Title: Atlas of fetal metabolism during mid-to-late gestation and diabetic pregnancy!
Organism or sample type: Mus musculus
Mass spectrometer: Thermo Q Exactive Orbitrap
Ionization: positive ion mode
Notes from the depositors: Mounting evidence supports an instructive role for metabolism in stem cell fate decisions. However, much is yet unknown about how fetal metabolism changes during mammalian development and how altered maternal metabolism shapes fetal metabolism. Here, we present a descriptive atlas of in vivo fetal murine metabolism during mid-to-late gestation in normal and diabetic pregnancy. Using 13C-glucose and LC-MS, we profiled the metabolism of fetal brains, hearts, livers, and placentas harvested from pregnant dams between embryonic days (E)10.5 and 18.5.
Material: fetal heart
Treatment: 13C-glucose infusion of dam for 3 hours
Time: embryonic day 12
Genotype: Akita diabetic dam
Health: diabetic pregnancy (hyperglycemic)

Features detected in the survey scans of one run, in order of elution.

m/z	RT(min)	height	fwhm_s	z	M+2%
219.983	20.86	3.7e4	177	-	-
392.286	20.86	5.2e3	107	-	-
147.113	20.86	3.9e3	45	-	-
179.010	20.92	6.6e3	158	-	-
240.943	20.92	6.0e3	137	-	-
536.164	20.92	5.5e3	42	-	-
257.062	20.92	4.6e3	45	-	-
284.196	20.92	4.5e3	42	-	-
111.044	20.92	3.8e3	24	-	-
143.039	20.98	1.1e5	246	-	-
142.948	20.98	3.8e4	184	-	-
201.973	20.98	6.3e3	151	-	-
171.088	20.98	4.6e3	59	-	-
212.012	21.04	3.2e4	31	-	-
223.954	21.04	8.2e3	154	-	-
220.937	21.04	5.5e3	120	-	-
236.081	21.04	4.3e3	38	-	-
124.041	21.09	7.9e3	100	-	-
275.941	21.09	4.9e3	109	-	-
82.014	21.09	4.3e3	14	-	-
119.086	21.09	4.1e3	34	-	-
227.200	21.09	4.0e3	34	-	-
338.045	21.15	4.9e3	73	-	-
111.117	21.15	4.7e3	24	-	-
218.948	21.21	3.0e4	174	-	-
145.086	21.21	6.1e3	80	-	-
214.939	21.27	1.1e4	151	-	-
188.941	21.27	7.6e3	147	-	-
514.482	21.27	6.3e3	209	-	-
384.905	21.27	5.5e3	127	-	-
142.005	21.32	3.7e4	165	-	-
166.064	21.32	1.6e4	195	-	-
259.962	21.32	6.2e3	130	-	-
222.920	21.32	5.7e3	69	-	-
412.025	21.32	4.6e3	49	-	-
213.110	21.32	4.1e3	21	-	-
264.933	21.38	1.0e4	154	-	-
239.932	21.38	9.3e3	154	-	-
130.050	21.38	6.8e3	199	-	-
143.048	21.38	5.9e3	144	-	-
